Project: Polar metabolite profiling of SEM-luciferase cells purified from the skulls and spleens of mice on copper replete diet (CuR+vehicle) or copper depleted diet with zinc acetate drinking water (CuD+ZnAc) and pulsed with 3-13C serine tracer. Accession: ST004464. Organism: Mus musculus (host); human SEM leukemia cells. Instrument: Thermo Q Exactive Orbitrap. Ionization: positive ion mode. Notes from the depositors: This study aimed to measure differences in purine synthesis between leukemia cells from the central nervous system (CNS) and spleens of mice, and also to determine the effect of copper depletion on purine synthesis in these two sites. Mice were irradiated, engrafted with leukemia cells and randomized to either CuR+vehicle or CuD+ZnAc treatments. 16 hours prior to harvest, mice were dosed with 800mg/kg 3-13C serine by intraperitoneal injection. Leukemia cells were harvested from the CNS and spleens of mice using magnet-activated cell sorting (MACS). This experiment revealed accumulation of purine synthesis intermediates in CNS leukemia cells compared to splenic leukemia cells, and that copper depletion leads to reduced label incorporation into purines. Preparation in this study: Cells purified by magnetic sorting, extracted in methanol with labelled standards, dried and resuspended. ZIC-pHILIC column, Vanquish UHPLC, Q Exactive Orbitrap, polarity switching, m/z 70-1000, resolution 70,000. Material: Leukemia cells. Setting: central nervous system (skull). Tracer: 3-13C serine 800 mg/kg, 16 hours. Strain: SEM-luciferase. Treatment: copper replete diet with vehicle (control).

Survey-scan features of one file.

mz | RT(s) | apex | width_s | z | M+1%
136.061 | 442 | 2.5e6 | 9 | 1 | 12
205.066 | 442 | 1.8e6 | 10 | - | -
254.063 | 442 | 1.5e6 | 13 | 1 | 14
248.107 | 443 | 2.4e6 | 11 | 1 | 11
232.038 | 443 | 1.4e6 | 14 | - | -
226.177 | 444 | 1.7e6 | 100 | - | -
212.093 | 445 | 2.4e7 | 23 | 1 | 7
132.065 | 446 | 2.3e7 | 6 | - | -
174.039 | 446 | 3.8e6 | 15 | 1 | 8
73.076 | 446 | 2.3e6 | 5 | - | -
323.050 | 446 | 2.0e6 | 14 | 1 | 16
338.327 | 447 | 7.5e6 | 18 | 1 | 26
283.040 | 450 | 1.5e6 | 29 | - | -
338.036 | 451 | 7.2e6 | 27 | - | -
274.084 | 451 | 4.1e6 | 16 | 1 | 14
177.043 | 451 | 2.3e6 | 27 | - | -
132.070 | 453 | 3.5e6 | 9 | - | -
73.076 | 453 | 1.9e6 | 7 | - | -
713.033 | 454 | 2.0e7 | 26 | 1 | 11
711.036 | 454 | 1.7e7 | 26 | 1 | 11
717.027 | 454 | 9.7e6 | 26 | - | -
709.039 | 454 | 8.5e6 | 27 | 1 | 10
340.031 | 454 | 6.1e6 | 26 | - | -
132.071 | 454 | 4.9e6 | 8 | - | -
446.027 | 454 | 4.7e6 | 27 | - | -
719.024 | 454 | 3.8e6 | 26 | - | -
133.068 | 454 | 3.4e6 | 19 | - | -
342.028 | 454 | 2.6e6 | 26 | - | -
412.094 | 455 | 3.8e6 | 13 | 1 | 14
499.026 | 455 | 3.2e6 | 26 | - | -
86.060 | 455 | 1.8e6 | 21 | - | -
287.034 | 456 | 1.4e6 | 26 | - | -
132.065 | 458 | 5.5e7 | 18 | - | -
707.042 | 458 | 2.4e6 | 24 | - | -
393.030 | 458 | 1.8e6 | 25 | - | -
336.039 | 459 | 3.6e6 | 27 | - | -
448.024 | 459 | 2.8e6 | 26 | - | -
310.101 | 459 | 2.1e6 | 14 | 1 | 25
444.030 | 460 | 4.5e6 | 25 | - | -
501.023 | 460 | 3.0e6 | 24 | - | -
391.033 | 460 | 2.3e6 | 22 | - | -
442.033 | 460 | 1.5e6 | 26 | - | -
442.102 | 460 | 1.5e6 | 25 | - | -
132.076 | 461 | 9.0e8 | 15 | 1 | 5
133.073 | 461 | 9.9e6 | 18 | - | -
362.067 | 461 | 3.5e6 | 17 | - | -
497.029 | 461 | 2.6e6 | 24 | - | -
285.037 | 461 | 2.3e6 | 26 | - | -
179.040 | 461 | 2.3e6 | 26 | - | -
262.095 | 461 | 1.7e6 | 14 | - | -
120.065 | 462 | 9.0e7 | 16 | 1 | 4
102.054 | 462 | 1.3e7 | 19 | 1 | 6
441.137 | 462 | 1.1e7 | 16 | 1 | 20
184.072 | 462 | 7.8e6 | 21 | 1 | 10
74.096 | 462 | 6.6e6 | 26 | 1 | 8
263.138 | 462 | 2.7e6 | 14 | - | -
261.109 | 462 | 2.2e6 | 16 | - | -
257.991 | 462 | 2.2e6 | 11 | - | -
258.125 | 462 | 2.1e6 | 16 | - | -
258.076 | 462 | 1.9e6 | 14 | - | -
371.023 | 462 | 1.8e6 | 29 | - | -
90.055 | 463 | 5.6e7 | 7 | - | -
102.127 | 463 | 1.1e7 | 14 | 1 | 9
258.116 | 463 | 8.4e6 | 19 | - | -
74.060 | 463 | 6.9e6 | 16 | - | -
258.084 | 463 | 3.6e6 | 18 | - | -
158.153 | 463 | 1.7e6 | 26 | - | -
389.160 | 464 | 9.9e6 | 11 | 1 | 12
129.065 | 464 | 7.1e6 | 9 | 1 | 12
132.071 | 464 | 6.6e6 | 14 | - | -
165.087 | 464 | 6.2e6 | 15 | - | -
134.080 | 464 | 4.0e6 | 22 | - | -
132.083 | 464 | 2.5e6 | 21 | - | -
125.075 | 464 | 2.4e6 | 15 | - | -
258.102 | 466 | 1.5e9 | 18 | 1 | 10
156.076 | 466 | 4.3e7 | 29 | 1 | 7
114.066 | 466 | 6.9e6 | 23 | - | -
124.999 | 466 | 4.6e6 | 19 | - | -
110.071 | 466 | 4.4e6 | 25 | 1 | 13
515.179 | 466 | 3.7e6 | 13 | 1 | 20
132.080 | 467 | 4.2e6 | 17 | - | -
316.149 | 467 | 2.3e6 | 11 | - | -
83.060 | 467 | 1.8e6 | 383 | - | -
90.055 | 468 | 8.6e7 | 5 | - | -
336.074 | 469 | 5.0e6 | 30 | - | -
141.998 | 469 | 2.7e6 | 23 | - | -
270.140 | 469 | 1.7e6 | 40 | - | -
258.210 | 469 | 1.5e6 | 10 | - | -
280.082 | 470 | 7.1e6 | 16 | 1 | 14
667.100 | 470 | 2.1e6 | 13 | 1 | 28
90.055 | 472 | 1.0e8 | 6 | 1 | 4
118.086 | 472 | 1.6e7 | 21 | - | -
204.042 | 472 | 2.0e6 | 78 | - | -
284.097 | 472 | 1.9e6 | 18 | - | -
333.072 | 474 | 1.4e8 | 56 | 1 | 13
355.051 | 474 | 9.4e6 | 31 | 1 | 16
74.096 | 474 | 7.1e6 | 10 | - | -
666.097 | 474 | 4.9e6 | 15 | - | -
102.127 | 474 | 4.7e6 | 16 | - | -
113.107 | 474 | 1.6e6 | 127 | - | -
665.130 | 474 | 1.4e6 | 23 | - | -
130.049 | 475 | 4.9e6 | 13 | - | -
94.062 | 475 | 1.5e6 | 16 | - | -
90.055 | 476 | 9.4e7 | 5 | 1 | 4
104.107 | 477 | 6.8e7 | 7 | - | -
136.061 | 478 | 6.1e6 | 6 | - | -
376.109 | 480 | 7.9e6 | 17 | 1 | 18
370.033 | 480 | 7.4e6 | 9 | 1 | 18
695.100 | 480 | 3.3e6 | 8 | 1 | 47
444.353 | 480 | 1.9e6 | 21 | - | -
680.115 | 480 | 1.4e6 | 8 | 1 | 37
348.054 | 482 | 1.5e8 | 13 | 1 | 18
104.106 | 482 | 1.4e8 | 3 | 1 | 7
136.061 | 483 | 7.0e6 | 5 | 1 | 16
84.044 | 483 | 5.3e6 | 6 | - | -
131.053 | 483 | 4.2e6 | 6 | - | -
170.057 | 483 | 3.6e6 | 16 | 1 | 7
495.037 | 483 | 1.5e6 | 7 | 1 | 16
108.011 | 484 | 1.6e6 | 6 | - | -
123.055 | 485 | 1.2e7 | 8 | - | -
124.086 | 485 | 4.6e6 | 5 | - | -
215.068 | 486 | 3.1e6 | 11 | - | -
458.074 | 486 | 2.3e6 | 24 | 1 | 23
598.065 | 486 | 2.3e6 | 11 | 1 | 26
664.081 | 487 | 3.2e7 | 15 | 1 | 33
789.099 | 487 | 3.5e6 | 13 | 1 | 38
126.016 | 487 | 2.5e6 | 11 | - | -
147.069 | 487 | 2.1e6 | 13 | - | -
723.080 | 487 | 1.7e6 | 9 | 1 | 37
104.106 | 488 | 1.9e8 | 13 | 1 | 6
914.117 | 488 | 2.7e6 | 10 | 1 | 52
583.081 | 488 | 1.8e6 | 21 | 1 | 41
120.065 | 490 | 1.6e7 | 14 | - | -
273.010 | 490 | 2.2e6 | 21 | - | -
708.098 | 490 | 2.0e6 | 16 | 1 | 36
465.069 | 490 | 1.5e6 | 8 | - | -
773.045 | 491 | 5.1e6 | 14 | 1 | 23
126.017 | 491 | 3.5e6 | 15 | - | -
707.572 | 491 | 2.9e6 | 8 | 2 | 46
110.071 | 491 | 1.7e6 | 37 | - | -
251.030 | 492 | 9.1e7 | 15 | 1 | 5
123.055 | 492 | 1.3e7 | 19 | 1 | 7
751.062 | 492 | 9.2e6 | 10 | 1 | 21
148.003 | 492 | 7.5e6 | 19 | - | -
552.049 | 492 | 7.0e6 | 13 | 1 | 12
108.011 | 492 | 4.9e6 | 14 | - | -
582.557 | 492 | 4.3e6 | 9 | 2 | 37
518.059 | 492 | 4.3e6 | 11 | 1 | 12
127.021 | 492 | 3.6e6 | 17 | - | -
645.064 | 492 | 2.8e6 | 11 | 2 | 60
147.081 | 492 | 2.3e6 | 21 | - | -
126.021 | 493 | 5.2e8 | 18 | 1 | 0
130.049 | 493 | 2.8e8 | 23 | 1 | 5
501.035 | 493 | 3.8e7 | 11 | 1 | 13
626.046 | 493 | 2.2e7 | 11 | 1 | 19
376.032 | 493 | 2.1e7 | 14 | 1 | 7
167.048 | 493 | 1.2e7 | 17 | 1 | 5
127.025 | 493 | 1.1e7 | 18 | - | -
398.011 | 493 | 6.4e6 | 18 | - | -
124.086 | 493 | 5.6e6 | 6 | - | -
523.014 | 493 | 5.3e6 | 16 | 1 | 13
143.048 | 493 | 5.1e6 | 17 | - | -
101.070 | 493 | 5.1e6 | 23 | - | -
147.082 | 493 | 3.8e6 | 21 | - | -
876.080 | 493 | 3.6e6 | 11 | 1 | 28
149.080 | 493 | 3.0e6 | 22 | - | -
770.081 | 493 | 2.0e6 | 9 | 2 | 62
127.018 | 493 | 1.7e6 | 18 | - | -
84.044 | 495 | 1.7e7 | 13 | - | -
144.982 | 495 | 3.1e6 | 25 | - | -
126.028 | 496 | 1.5e6 | 19 | - | -
147.076 | 498 | 4.6e8 | 23 | 1 | 6
368.063 | 498 | 5.4e6 | 8 | - | -
148.073 | 498 | 3.7e6 | 23 | - | -
261.137 | 498 | 1.9e6 | 11 | 1 | 12
130.044 | 499 | 1.7e6 | 22 | - | -
194.065 | 501 | 2.8e6 | 21 | - | -
473.090 | 502 | 9.9e6 | 13 | 1 | 20
217.079 | 504 | 2.7e6 | 9 | - | -
147.071 | 504 | 1.9e6 | 7 | - | -
216.060 | 506 | 4.8e6 | 13 | - | -
102.127 | 506 | 4.4e6 | 6 | - | -
141.018 | 506 | 2.0e6 | 21 | - | -
177.038 | 507 | 1.0e7 | 24 | 1 | 7
335.068 | 507 | 6.1e6 | 56 | - | -
361.040 | 507 | 2.3e6 | 17 | 1 | 18
146.980 | 507 | 1.6e6 | 24 | - | -
133.060 | 508 | 3.6e7 | 8 | 1 | 5
105.110 | 508 | 1.0e7 | 27 | - | -
134.044 | 508 | 3.1e6 | 9 | - | -
87.055 | 508 | 2.5e6 | 8 | - | -
116.034 | 508 | 2.2e6 | 8 | - | -
102.127 | 509 | 5.9e6 | 7 | 1 | 7
104.070 | 510 | 2.2e6 | 18 | - | -
326.094 | 510 | 1.5e6 | 8 | - | -
293.088 | 511 | 2.8e8 | 7 | 1 | 11
160.060 | 511 | 7.4e6 | 7 | - | -
284.019 | 511 | 2.0e6 | 6 | - | -
515.999 | 511 | 1.9e6 | 6 | - | -
471.006 | 511 | 1.9e6 | 8 | 1 | 26
